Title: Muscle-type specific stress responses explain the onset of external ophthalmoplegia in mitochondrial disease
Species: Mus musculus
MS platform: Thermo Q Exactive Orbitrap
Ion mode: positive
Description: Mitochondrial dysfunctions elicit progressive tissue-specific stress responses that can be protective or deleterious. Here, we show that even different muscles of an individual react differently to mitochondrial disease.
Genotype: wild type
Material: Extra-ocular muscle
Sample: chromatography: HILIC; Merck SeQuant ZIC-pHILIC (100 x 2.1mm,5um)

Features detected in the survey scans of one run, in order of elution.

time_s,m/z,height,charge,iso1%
1256,97.991,7.8e5,-,-
1258,212.106,1.1e5,-,-
1259,139.018,1.3e6,-,-
1261,212.986,1.6e5,-,-
1263,139.018,1.5e6,-,-
1263,104.071,1.4e6,-,-
1263,112.087,6.4e5,-,-
1263,141.051,1.8e5,-,-
1263,58.065,1.7e5,-,-
1264,123.040,9.7e5,1,5
1264,197.008,2.2e5,1,16
1264,180.044,1.7e5,-,-
1264,171.959,1.3e5,-,-
1264,212.086,1.2e5,-,-
1264,118.082,1.1e5,-,-
1264,155.982,9.5e4,-,-
1269,114.066,1.7e6,-,-
1269,139.018,1.2e6,-,-
1271,69.045,2.9e5,-,-
1271,118.083,1.0e5,-,-
1271,143.154,1.0e5,-,-
1272,112.087,7.0e5,-,-
1272,139.123,4.7e5,-,-
1272,98.984,1.1e5,-,-
1276,114.066,1.6e6,-,-
1276,83.060,6.8e5,-,-
1276,372.066,2.7e5,-,-
1277,331.002,7.6e5,1,10
1277,344.034,2.2e5,-,-
1277,252.997,2.1e5,-,-
1278,149.023,5.3e5,1,10
1278,74.095,2.0e5,-,-
1280,374.063,2.7e5,1,14
1280,251.000,2.5e5,-,-
1280,288.253,2.1e5,1,16
1280,346.031,2.1e5,-,-
1281,391.284,3.9e5,1,31
1281,115.123,2.3e5,-,-
1281,436.342,2.1e5,1,27
1281,416.373,1.0e5,-,-
1281,488.394,9.5e4,-,-
1281,284.961,9.5e4,-,-
1282,83.060,1.2e6,-,-
1282,279.159,3.8e5,-,-
1282,464.373,2.7e5,1,31
1282,111.092,1.6e5,-,-
1282,223.096,1.5e5,-,-
1282,177.055,1.4e5,-,-
1283,419.315,5.4e5,1,30
1283,516.426,1.6e5,1,30
1284,544.457,1.2e5,1,38
1284,383.399,1.0e5,-,-
1286,184.181,1.1e5,-,-
1287,680.479,1.2e5,1,43
1287,327.078,1.1e5,-,-
1287,200.201,1.1e5,-,-
1287,214.126,1.0e5,-,-
1288,256.263,1.7e5,-,-
1289,83.060,1.4e6,-,-
1289,338.341,1.0e6,1,25
1289,228.232,2.6e5,-,-
1289,366.373,1.5e5,1,29
1289,163.075,1.1e5,-,-
1290,220.169,1.0e5,-,-
1290,282.279,9.9e4,-,-
1292,112.087,8.2e5,-,-
1292,113.107,3.4e5,-,-
1292,226.123,1.7e5,-,-
1294,122.096,1.1e5,-,-
1296,404.187,2.6e5,1,27
1299,198.185,7.9e5,1,13
1300,222.103,2.8e5,1,17
1300,264.124,1.6e5,-,-
1304,104.071,1.4e6,-,-
1304,160.076,1.2e6,-,-
1304,158.096,6.0e5,1,11
1310,213.102,1.4e5,1,18
1311,233.111,3.1e5,1,12
1313,83.060,2.1e6,-,-
1313,114.066,1.7e6,-,-
1314,104.071,1.4e6,-,-
1317,198.128,2.2e5,-,-
1323,202.180,9.3e5,1,12
1325,288.150,1.2e5,1,23
1328,114.066,1.8e6,-,-
1328,104.071,1.5e6,-,-
1328,300.992,2.2e5,1,17
1334,104.071,1.5e6,-,-
1334,82.053,9.2e5,-,-
1335,160.076,2.1e6,-,-
1349,160.076,2.1e6,-,-
1372,104.071,1.2e6,-,-
1372,82.053,1.1e6,-,-
1376,114.066,1.9e6,-,-
1376,104.071,1.4e6,-,-
1378,139.988,1.3e5,-,-
1378,193.002,1.3e5,-,-
1380,74.098,1.1e5,-,-
1384,160.076,1.8e6,-,-
1384,114.066,1.7e6,-,-
1388,104.071,1.3e6,-,-
1388,82.053,1.2e6,-,-
1395,160.076,1.8e6,-,-
1404,114.066,1.6e6,-,-
1414,114.066,1.5e6,-,-
1414,104.071,1.2e6,-,-
1415,82.053,1.2e6,-,-
1420,104.071,1.3e6,-,-
